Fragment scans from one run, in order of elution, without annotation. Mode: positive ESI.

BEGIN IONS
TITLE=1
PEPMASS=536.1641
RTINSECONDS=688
147.0639 3
195.0370 14
207.0324 4
221.0845 7
223.0661 5
281.0535 60
299.0554 10
326.9594 2
341.0132 6
342.1786 2
415.0230 3
475.9574 4
476.3100 15
503.0913 6
503.1073 10
503.1193 9
518.2544 4
519.1464 29
536.1683 100
END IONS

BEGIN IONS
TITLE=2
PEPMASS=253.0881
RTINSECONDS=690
59.0633 40
88.9375 2
116.9685 62
134.9791 5
152.9893 3
195.0359 100
253.0889 11
END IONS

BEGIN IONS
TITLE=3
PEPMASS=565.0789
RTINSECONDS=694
195.0361 24
268.9503 3
310.9951 4
329.0075 14
353.0408 3
371.0547 100
565.0815 9
END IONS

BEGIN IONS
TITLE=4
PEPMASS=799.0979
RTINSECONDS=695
217.0178 53
393.0376 4
411.0468 100
587.0635 4
605.0710 33
799.1078 18
END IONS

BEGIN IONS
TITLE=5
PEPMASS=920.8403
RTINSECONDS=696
135.1164 2
367.3325 3
369.3518 21
461.4498 2
487.4550 3
535.4672 2
575.4861 5
620.5968 3
621.6033 5
623.5728 87
646.6126 2
647.5836 10
647.6273 6
776.5900 3
835.6539 2
860.5827 2
903.7632 3
903.8120 5
920.8405 100
END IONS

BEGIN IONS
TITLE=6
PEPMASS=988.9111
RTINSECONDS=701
575.5010 6
577.5168 4
603.5341 16
605.5396 1
687.6243 6
689.6425 26
691.6569 9
715.6544 9
717.6755 3
794.5946 1
925.5180 1
971.8975 1
971.9343 1
988.9224 100
END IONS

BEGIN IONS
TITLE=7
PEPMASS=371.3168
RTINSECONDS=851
59.0634 19
116.9685 48
118.9859 2
129.0528 4
134.9787 4
159.0158 3
184.8546 4
195.0356 100
232.9843 4
268.2653 4
268.9484 10
293.0069 4
294.9983 2
311.0002 17
329.0079 34
353.0446 7
354.3767 4
371.3158 10
END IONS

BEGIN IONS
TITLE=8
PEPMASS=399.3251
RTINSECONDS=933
59.0621 7
95.0895 1
98.9783 1
109.1021 1
173.0956 8
175.1119 2
195.0369 3
199.0721 5
217.0182 21
256.9642 6
274.9721 3
279.0226 2
296.2929 5
299.1617 10
338.9624 30
339.1575 5
356.9740 3
381.3123 24
382.3663 2
382.3786 1
382.4065 2
399.3244 100
END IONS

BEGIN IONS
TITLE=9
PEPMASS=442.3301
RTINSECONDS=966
59.0527 14
59.0648 6
117.0931 12
175.1361 11
233.1718 9
238.9999 4
357.1413 23
382.1978 5
384.2298 2
425.3097 100
END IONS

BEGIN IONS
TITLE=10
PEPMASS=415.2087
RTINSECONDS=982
59.0629 1
119.0857 14
195.0375 5
217.0190 7
221.0841 6
232.9804 1
303.0916 4
332.9553 2
354.9677 1
355.0994 1
357.1315 5
397.3039 1
398.3105 6
415.2078 100
END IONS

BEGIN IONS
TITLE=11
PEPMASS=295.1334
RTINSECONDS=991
116.9680 44
134.9783 5
195.0357 83
196.0397 2
237.0827 100
END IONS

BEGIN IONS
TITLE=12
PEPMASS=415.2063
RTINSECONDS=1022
59.0616 7
107.9665 9
119.0863 100
195.0351 37
217.0181 24
221.0856 41
232.9832 13
295.1978 4
301.1416 11
355.1163 42
398.2995 4
END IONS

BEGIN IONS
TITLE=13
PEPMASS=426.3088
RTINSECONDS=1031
59.0515 1
59.0656 5
100.1115 4
101.0610 22
217.1456 3
238.9955 5
240.0023 6
336.8605 36
354.8721 41
372.8857 8
409.2453 2
409.2781 47
409.4022 9
426.3062 100
END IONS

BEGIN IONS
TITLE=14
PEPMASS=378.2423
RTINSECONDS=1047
100.1136 4
121.1006 2
133.0988 7
195.0359 14
201.0459 11
249.1883 25
256.9665 3
257.9697 16
267.1914 7
279.0918 100
317.9749 4
324.2173 41
325.2260 25
342.2270 22
343.2214 11
360.2426 8
361.3055 4
END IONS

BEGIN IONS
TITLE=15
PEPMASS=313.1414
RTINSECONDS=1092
59.0776 2
91.0561 80
99.8541 7
118.0856 22
119.0882 23
136.9296 5
149.0231 100
192.8841 8
205.0844 30
205.1006 4
239.0662 3
296.1017 5
296.1988 12
313.1438 32
END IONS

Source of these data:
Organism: Homo sapiens
Treatment: aromatase inhibitor therapy
Method: positive mode
Clinical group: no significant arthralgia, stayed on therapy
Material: serum
Time: 3 months
Dataset: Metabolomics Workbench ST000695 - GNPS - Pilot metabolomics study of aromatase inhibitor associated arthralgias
